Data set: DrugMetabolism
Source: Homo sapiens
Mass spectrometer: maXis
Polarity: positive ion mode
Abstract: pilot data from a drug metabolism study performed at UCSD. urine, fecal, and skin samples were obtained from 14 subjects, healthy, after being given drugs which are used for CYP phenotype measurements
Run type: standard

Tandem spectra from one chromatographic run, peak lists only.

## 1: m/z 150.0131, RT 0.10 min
(88.0074 28)
(105.0299 48)
(127.9967 46)
(131.9986 21)
(143.0137 53)
(150.0132 100)

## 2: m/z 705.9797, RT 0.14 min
(82.9376 3)
(364.3538 3)
(365.1649 3)
(370.4444 4)
(379.4483 6)
(407.0508 3)
(558.9745 3)
(602.0159 8)
(622.0492 6)
(644.0089 100)
(644.9593 4)
(645.0159 13)
(646.0054 4)
(705.9797 17)

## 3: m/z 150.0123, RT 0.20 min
(105.0268 73)
(138.0226 42)
(144.9655 30)
(150.0093 100)

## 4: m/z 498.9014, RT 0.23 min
(90.9713 15)
(158.9597 24)
(226.9509 100)
(227.9500 6)
(294.9401 3)
(322.8600 8)
(340.8756 5)
(362.9295 14)
(390.8528 5)

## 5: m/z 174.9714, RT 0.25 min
(124.9995 5)
(138.9464 7)
(143.0689 4)
(151.9338 7)
(156.9616 11)
(170.9609 6)
(174.9706 100)

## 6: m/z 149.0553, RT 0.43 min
(84.9532 3)
(99.0009 3)
(105.0279 15)
(146.0186 5)
(149.0575 100)

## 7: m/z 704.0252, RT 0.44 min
(307.0362 4)
(332.8971 5)
(338.1010 3)
(393.7126 4)
(470.8985 4)
(507.9575 3)
(509.7956 5)
(510.7062 4)
(585.7987 4)
(595.8105 3)
(602.0222 10)
(636.9365 4)
(641.1356 5)
(643.1099 3)
(643.7155 3)
(644.0122 100)
(645.0076 16)
(646.0144 4)

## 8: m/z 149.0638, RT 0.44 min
(105.0269 100)
(113.0149 82)
(130.0049 58)
(146.0265 45)

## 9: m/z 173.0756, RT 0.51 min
(102.9658 5)
(123.9383 7)
(127.0735 5)
(128.9465 21)
(131.9718 7)
(131.9943 5)
(146.9541 7)
(148.9475 4)
(148.9751 6)
(149.9520 6)
(150.0130 15)
(160.9876 5)
(161.9754 5)
(162.0050 4)
(168.9693 5)
(173.0774 100)

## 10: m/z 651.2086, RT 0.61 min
(150.0562 4)
(278.9791 3)
(337.0541 3)
(337.1021 100)
(338.1072 33)
(339.1026 11)
(436.0001 3)
(542.7549 3)
(550.2577 5)

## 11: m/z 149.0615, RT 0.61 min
(105.0287 100)
(106.0263 32)
(116.9927 48)

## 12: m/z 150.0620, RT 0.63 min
(89.0545 25)
(105.0277 89)
(105.9597 23)
(131.9954 26)
(133.0803 32)
(134.9869 31)
(150.0642 100)

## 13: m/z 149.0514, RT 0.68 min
(99.0058 19)
(105.0296 100)
(122.0149 17)
(134.0203 19)
(143.8464 22)

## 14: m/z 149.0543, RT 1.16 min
(105.0292 15)
(132.0025 6)
(147.0713 6)
(149.0570 100)

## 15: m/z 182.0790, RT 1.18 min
(90.9381 10)
(121.0636 6)
(133.9497 6)
(136.0702 9)
(138.0878 6)
(141.0540 8)
(141.9549 33)
(154.0859 41)
(158.0652 10)
(159.9652 58)
(160.9712 9)
(166.0798 6)
(177.9550 8)
(182.0777 100)

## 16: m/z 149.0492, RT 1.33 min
(105.0304 100)
(128.5548 22)
(136.5585 22)

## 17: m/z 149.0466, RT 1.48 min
(105.0295 100)
(126.0448 43)
(137.0201 49)

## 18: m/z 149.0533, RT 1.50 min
(93.0496 4)
(105.0251 5)
(106.0321 3)
(126.9932 4)
(131.9261 4)
(149.0564 100)

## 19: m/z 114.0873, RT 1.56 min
(90.9437 11)
(114.0872 100)

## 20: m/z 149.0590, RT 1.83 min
(89.9329 4)
(105.0327 11)
(106.0340 6)
(121.0238 5)
(142.9576 5)
(149.0570 100)

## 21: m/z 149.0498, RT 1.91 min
(105.0272 100)
(106.0317 36)
(131.9986 65)

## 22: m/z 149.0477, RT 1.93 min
(105.0303 100)
(105.0661 34)
(132.0003 25)
(132.0994 22)

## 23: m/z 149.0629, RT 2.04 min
(87.0382 20)
(105.0075 18)
(105.0298 100)
(105.9627 23)
(117.9520 23)
(122.0145 15)
(130.0079 21)
(132.0013 18)
(138.0246 26)

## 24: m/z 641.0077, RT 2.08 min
(160.9876 29)
(368.8879 24)
(419.9704 22)
(426.9612 26)
(428.8456 23)
(435.9917 29)
(455.9849 23)
(465.9860 37)
(487.9987 28)
(489.3528 22)
(517.9386 24)
(537.0150 32)
(553.1714 26)
(560.7571 32)
(573.8026 28)
(586.3958 28)
(602.0209 100)
(625.6964 27)

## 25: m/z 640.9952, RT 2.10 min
(217.0703 38)
(306.9231 36)
(337.1044 38)
(339.1068 30)
(353.9747 31)
(370.9325 39)
(388.0517 49)
(396.9605 31)
(404.9269 46)
(472.5245 45)
(514.9600 35)
(519.8605 35)
(520.3458 30)
(557.5308 32)
(571.9573 30)
(602.0162 100)
(616.9560 32)
(622.0170 34)

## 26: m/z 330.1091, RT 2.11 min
(120.0405 17)
(138.0522 82)
(139.0569 13)
(149.0574 77)
(166.0470 30)
(167.0478 7)
(184.0591 100)
(185.0599 19)
(241.0972 13)
(253.0848 11)
(266.0853 5)
(268.1064 79)
(269.1096 24)
(286.1134 6)
(307.1791 5)
(312.0963 72)
(313.1024 10)
(330.1108 55)

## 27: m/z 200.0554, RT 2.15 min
(117.9316 5)
(128.9393 6)
(141.9536 4)
(146.9643 6)
(157.9973 5)
(158.9590 33)
(163.0722 4)
(176.0107 4)
(176.9681 29)
(181.0202 5)
(181.9380 5)
(182.0251 8)
(182.0462 20)
(182.9393 7)
(183.0480 13)
(184.0525 4)
(194.9937 5)
(200.0551 100)

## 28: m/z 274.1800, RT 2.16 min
(105.0294 8)
(146.9955 6)
(157.0666 5)
(163.0836 6)
(171.0781 6)
(195.0141 8)
(200.1120 5)
(215.1226 6)
(229.9777 4)
(260.0228 5)
(268.9170 6)
(271.2517 11)
(274.1802 100)

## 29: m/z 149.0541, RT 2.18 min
(92.9444 4)
(105.0312 15)
(138.0594 6)
(149.0573 100)

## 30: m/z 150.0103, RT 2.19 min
(105.0264 32)
(122.0143 25)
(131.9985 24)
(150.0117 100)

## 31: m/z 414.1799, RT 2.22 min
(166.0334 4)
(197.0924 4)
(198.1058 5)
(205.0710 13)
(214.0765 4)
(217.0688 22)
(220.0868 100)
(235.0889 37)
(238.0966 31)
(243.0849 9)
(244.0945 93)
(246.0879 4)
(290.0794 6)
(323.1250 65)
(324.1270 11)
(325.1348 49)
(326.6528 3)
(336.1460 5)

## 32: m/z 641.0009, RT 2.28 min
(273.9243 11)
(320.8996 15)
(322.9766 14)
(329.1065 14)
(364.0890 13)
(376.9722 15)
(417.9026 11)
(429.0203 14)
(450.9328 12)
(511.0128 11)
(523.9202 13)
(551.3947 15)
(552.0159 19)
(592.0924 14)
(601.9654 12)
(602.0330 84)
(604.8064 13)
(641.0038 100)

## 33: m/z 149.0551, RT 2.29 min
(105.0305 16)
(116.9734 6)
(124.9972 5)
(131.9966 5)
(149.0575 100)

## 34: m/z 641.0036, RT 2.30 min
(259.0272 8)
(267.0291 9)
(337.1082 7)
(405.2229 9)
(408.0671 8)
(441.0226 9)
(448.9265 11)
(482.9486 8)
(490.9488 7)
(530.7707 7)
(538.0022 9)
(540.0176 7)
(561.9343 10)
(581.9999 7)
(601.9892 12)
(602.0273 25)
(603.0303 16)
(641.0005 100)

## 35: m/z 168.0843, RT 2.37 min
(84.9550 28)
(125.9834 7)
(135.0438 9)
(138.9852 6)
(143.9942 6)
(162.0061 8)
(168.0840 100)

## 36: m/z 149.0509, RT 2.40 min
(105.0300 100)
(130.0037 27)
(132.0066 48)

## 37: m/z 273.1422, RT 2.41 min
(143.0095 5)
(148.0586 5)
(160.9662 4)
(193.0266 4)
(211.0164 3)
(215.1033 3)
(239.9397 3)
(247.0323 4)
(252.0514 6)
(258.1217 12)
(273.1404 100)

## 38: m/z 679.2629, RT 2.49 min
(163.0771 6)
(191.0762 6)
(327.9571 8)
(337.1017 56)
(356.9239 11)
(365.1330 100)
(366.1405 31)
(367.1443 6)
(386.0237 9)
(491.2229 8)
(518.1385 7)
(527.0970 8)
(564.4174 7)
(579.5211 9)
(582.4862 6)
(602.0644 10)
(617.4469 8)
(660.9709 7)

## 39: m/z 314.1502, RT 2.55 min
(105.0310 1)
(147.0542 1)
(149.0569 19)
(149.0834 1)
(150.0588 2)
(238.0918 1)
(253.1148 1)
(266.0929 1)
(280.1062 2)
(281.1179 2)
(295.0224 1)
(296.1413 1)
(298.1145 1)
(299.1251 4)
(300.1286 1)
(314.1505 100)

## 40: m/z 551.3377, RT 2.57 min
(255.9774 3)
(258.1839 100)
(259.1920 17)
(261.2032 10)
(307.9061 4)
(321.9156 3)
(337.0953 3)
(366.1455 4)
(463.5131 3)
(466.9901 4)
(479.5630 7)
(496.9975 3)
(510.4718 4)
(520.9564 3)

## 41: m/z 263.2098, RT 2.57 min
(129.0732 4)
(145.0633 4)
(192.9771 3)
(199.1098 8)
(200.1134 17)
(201.1274 5)
(202.1311 10)
(241.0843 4)
(261.2042 100)
(261.2486 6)
(263.2094 38)

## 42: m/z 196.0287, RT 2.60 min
(124.0203 5)
(148.0520 3)
(163.0165 3)
(163.0507 16)
(164.0534 8)
(172.9730 5)
(179.0703 6)
(181.0938 4)
(190.9843 6)
(196.0293 100)

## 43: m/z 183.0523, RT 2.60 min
(139.0654 4)
(141.0337 4)
(141.9549 9)
(142.9828 5)
(148.0635 3)
(152.0649 5)
(153.9531 4)
(157.0435 5)
(159.9676 30)
(167.9255 4)
(168.0280 30)
(168.1016 6)
(169.0389 4)
(177.9693 4)
(183.0519 100)

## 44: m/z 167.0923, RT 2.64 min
(84.9544 5)
(89.0542 10)
(121.0801 11)
(125.9848 10)
(126.1072 6)
(136.0741 14)
(139.0594 4)
(143.9724 4)
(143.9902 8)
(148.9995 4)
(151.0029 4)
(152.0681 100)
(153.0722 6)
(153.0929 7)
(162.0041 5)
(164.0269 10)
(167.0907 56)

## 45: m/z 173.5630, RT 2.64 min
(121.0856 9)
(136.0743 18)
(137.0774 3)
(150.0164 4)
(150.0583 4)
(152.0677 100)
(153.0750 8)
(165.0092 40)
(167.0088 4)
(167.0918 63)
(168.0638 3)
(168.0984 9)

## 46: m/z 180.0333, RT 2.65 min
(115.0194 5)
(157.9717 6)
(165.0120 35)
(172.0293 5)
(180.0333 100)

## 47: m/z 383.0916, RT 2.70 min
(244.1362 4)
(254.1244 4)
(256.9130 4)
(258.9370 4)
(265.9850 3)
(272.1318 11)
(273.1429 5)
(283.1234 6)
(286.1812 3)
(287.1584 100)
(288.1668 19)
(289.1679 3)
(292.1089 4)
(326.1732 4)
(351.0508 6)

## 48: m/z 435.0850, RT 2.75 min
(109.0258 4)
(205.0352 11)
(273.1561 4)
(274.1682 4)
(298.1453 5)
(311.0490 4)
(316.1024 4)
(325.0419 4)
(331.1312 59)
(332.1353 10)
(333.1438 5)
(353.1142 18)
(355.0856 5)
(355.1289 100)
(356.1315 17)
(378.7881 4)
(383.0932 7)
(435.0828 70)

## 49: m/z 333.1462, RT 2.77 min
(120.0750 1)
(149.0564 19)
(149.0838 2)
(150.0591 1)
(150.0841 3)
(151.0981 2)
(152.0837 9)
(168.0951 2)
(182.0634 25)
(183.0681 1)
(184.0638 1)
(203.0198 1)
(283.1166 1)
(299.1647 3)
(300.1653 12)
(301.1626 1)
(331.1300 20)
(333.1470 100)

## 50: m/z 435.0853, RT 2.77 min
(185.1100 6)
(205.0346 9)
(215.0366 8)
(235.0202 6)
(315.1028 7)
(316.0476 10)
(331.1327 59)
(332.1370 15)
(333.1352 11)
(336.9062 6)
(353.1135 11)
(354.1312 6)
(355.1293 100)
(356.1207 9)
(357.1115 6)
(357.1383 7)
(415.0334 8)
(435.0818 87)

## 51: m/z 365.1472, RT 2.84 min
(150.0867 69)
(151.0958 20)
(152.0878 100)
(153.9657 19)
(166.0836 18)
(168.1005 71)
(184.0936 73)
(198.0412 29)
(214.0436 25)
(290.0112 26)
(296.8574 24)
(298.1144 18)
(310.1388 19)
(321.1082 20)
(340.9392 29)
(343.0623 19)
(361.0237 20)
(362.9753 18)

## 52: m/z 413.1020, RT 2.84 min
(149.0668 4)
(150.0918 4)
(182.0616 13)
(183.0704 5)
(184.0595 5)
(300.1665 7)
(305.9132 4)
(333.1475 100)
(334.1484 20)
(335.1551 4)
(391.0412 3)
(413.1029 7)

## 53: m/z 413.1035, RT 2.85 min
(152.0854 7)
(182.0622 15)
(184.0607 3)
(332.1385 4)
(333.1470 100)
(334.1517 19)
(335.1451 6)
(413.1043 24)

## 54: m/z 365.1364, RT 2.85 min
(120.0796 5)
(137.0618 3)
(150.0880 19)
(152.0861 22)
(166.0849 8)
(167.0931 4)
(168.0439 5)
(168.0995 23)
(170.0436 3)
(184.0935 11)
(198.0332 4)
(199.0408 3)
(214.0551 20)
(215.0479 4)
(243.0982 4)
(269.1512 3)
(302.9476 3)
(365.1372 100)

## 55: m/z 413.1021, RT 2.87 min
(136.0090 7)
(150.0613 12)
(152.0865 8)
(168.0987 8)
(172.9896 7)
(182.0632 9)
(283.0519 8)
(300.1668 8)
(310.9781 8)
(333.1470 100)
(334.0902 7)
(334.1533 13)
(335.1439 12)
(337.0636 9)
(340.0266 7)
(348.9990 7)
(365.9568 9)
(388.8924 9)

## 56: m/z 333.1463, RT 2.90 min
(120.0762 1)
(136.0726 1)
(149.0587 1)
(150.0893 7)
(151.0953 3)
(152.0867 8)
(153.0911 1)
(166.0292 1)
(168.1000 3)
(182.0617 21)
(183.0639 2)
(184.0570 1)
(300.1662 6)
(301.1705 1)
(331.1353 1)
(333.1465 100)

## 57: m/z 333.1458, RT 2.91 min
(120.0785 2)
(136.0714 1)
(149.0579 2)
(150.0883 6)
(151.0950 3)
(152.0867 8)
(153.0896 1)
(168.0986 3)
(182.0618 25)
(183.0637 2)
(184.0579 1)
(299.1625 2)
(300.1665 6)
(301.1667 1)
(333.1459 100)

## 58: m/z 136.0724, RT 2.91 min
(113.0298 10)
(136.0714 100)

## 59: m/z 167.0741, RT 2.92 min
(84.9541 7)
(121.0862 4)
(122.0912 3)
(136.0720 80)
(140.0339 11)
(143.9923 4)
(150.0891 9)
(151.0965 100)
(152.0985 5)
(162.0046 6)

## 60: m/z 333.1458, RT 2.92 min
(120.0778 1)
(136.0709 1)
(149.0581 8)
(150.0612 1)
(150.0895 8)
(151.0968 3)
(152.0874 7)
(166.0302 1)
(168.1005 5)
(182.0615 20)
(183.0635 1)
(184.0589 1)
(299.1571 2)
(300.1633 5)
(331.1311 2)
(333.1457 100)

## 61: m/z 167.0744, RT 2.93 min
(84.9565 15)
(102.9633 6)
(122.0931 8)
(125.9850 8)
(136.0722 70)
(137.0738 9)
(140.0329 8)
(143.9943 15)
(144.9717 5)
(150.0890 8)
(151.0957 100)
(152.0997 5)

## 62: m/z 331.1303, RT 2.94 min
(136.0668 10)
(149.0555 61)
(150.0836 12)
(151.0990 24)
(152.0859 32)
(168.0955 12)
(169.1016 9)
(182.0627 90)
(183.0644 13)
(228.0870 9)
(273.0098 9)
(287.0001 12)
(300.1679 46)
(301.1130 9)
(305.9872 13)
(312.0910 10)
(319.9414 9)
(331.1329 100)

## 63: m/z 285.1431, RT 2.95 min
(110.9486 4)
(143.0893 5)
(170.9860 4)
(180.0581 5)
(201.0974 6)
(208.9562 5)
(222.0325 4)
(227.0994 6)
(231.9638 3)
(242.1212 7)
(245.0137 4)
(245.0779 5)
(260.9722 5)
(270.1149 10)
(283.0618 6)
(283.1556 6)
(283.2648 4)
(285.1437 100)

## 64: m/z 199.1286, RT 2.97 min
(111.0778 5)
(113.9652 4)
(114.0197 3)
(115.9594 5)
(125.1621 4)
(138.0611 3)
(143.9935 4)
(144.9779 5)
(159.9692 3)
(167.0626 4)
(173.1158 4)
(174.9557 3)
(176.9719 4)
(192.9834 3)
(194.0066 5)
(199.1303 100)

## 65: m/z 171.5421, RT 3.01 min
(97.0426 55)
(105.0279 34)
(122.0474 33)
(132.0019 26)
(134.9393 42)
(138.9552 29)
(140.9854 41)
(145.0537 99)
(149.9556 38)
(150.0139 25)
(152.0419 38)
(156.0618 33)
(159.9641 29)
(161.9117 26)
(163.0375 45)
(164.0362 100)
(167.0403 29)

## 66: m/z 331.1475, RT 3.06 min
(149.0558 73)
(150.0960 7)
(151.0821 7)
(152.0832 8)
(153.0003 9)
(167.0536 7)
(182.0667 8)
(232.0942 6)
(249.9979 7)
(289.0631 7)
(295.9009 8)
(298.9657 7)
(299.1146 12)
(300.1684 8)
(301.1308 12)
(312.0863 7)
(329.1129 7)
(331.1475 100)

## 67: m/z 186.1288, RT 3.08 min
(77.0002 12)
(89.0366 7)
(93.0337 14)
(123.0741 5)
(127.0937 13)
(135.0786 14)
(139.9874 8)
(143.9974 8)
(144.9859 12)
(145.1034 47)
(161.1007 5)
(163.0675 8)
(163.0884 6)
(163.1136 100)
(164.1195 6)
(165.1155 12)
(181.1243 36)
(186.1272 21)

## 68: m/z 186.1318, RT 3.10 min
(79.0167 7)
(82.9416 5)
(127.0926 9)
(130.9515 7)
(145.0755 7)
(145.1035 19)
(145.9182 8)
(161.0260 8)
(162.0037 7)
(163.1129 100)
(163.1576 6)
(163.9383 5)
(164.1156 13)
(179.9710 8)
(181.1238 61)
(181.9487 30)
(186.1340 45)

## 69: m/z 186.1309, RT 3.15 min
(127.0876 6)
(131.9783 4)
(135.9416 4)
(141.0468 4)
(145.1014 7)
(146.1028 5)
(147.9791 6)
(159.9822 5)
(162.0032 5)
(162.0620 6)
(163.1115 100)
(163.9740 4)
(164.1163 5)
(166.1092 5)
(181.1257 49)
(181.9496 10)
(182.1286 6)
(186.1311 18)

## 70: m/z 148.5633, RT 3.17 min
(105.0308 100)
(146.0231 38)

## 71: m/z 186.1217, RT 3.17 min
(75.0199 6)
(93.0331 11)
(103.0531 6)
(116.0494 7)
(121.0652 7)
(125.0583 6)
(127.0895 12)
(135.0824 6)
(137.0535 15)
(143.0869 7)
(143.9276 5)
(145.1026 37)
(163.0773 10)
(163.1117 100)
(164.1120 6)
(167.9945 5)
(181.1264 49)
(182.1221 6)

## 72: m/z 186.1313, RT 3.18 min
(79.0177 9)
(95.0103 12)
(97.0464 10)
(99.0592 14)
(123.0831 10)
(127.0906 17)
(135.0813 9)
(145.1025 30)
(146.1037 7)
(149.0660 7)
(153.9551 9)
(163.1119 95)
(164.1125 9)
(171.0691 7)
(179.9828 11)
(181.1221 100)
(182.1282 7)
(186.1304 28)

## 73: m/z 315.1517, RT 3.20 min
(105.0299 5)
(149.0566 100)
(150.0598 13)
(286.1489 6)
(315.1516 25)

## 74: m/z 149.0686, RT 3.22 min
(105.0307 100)
(122.0231 16)
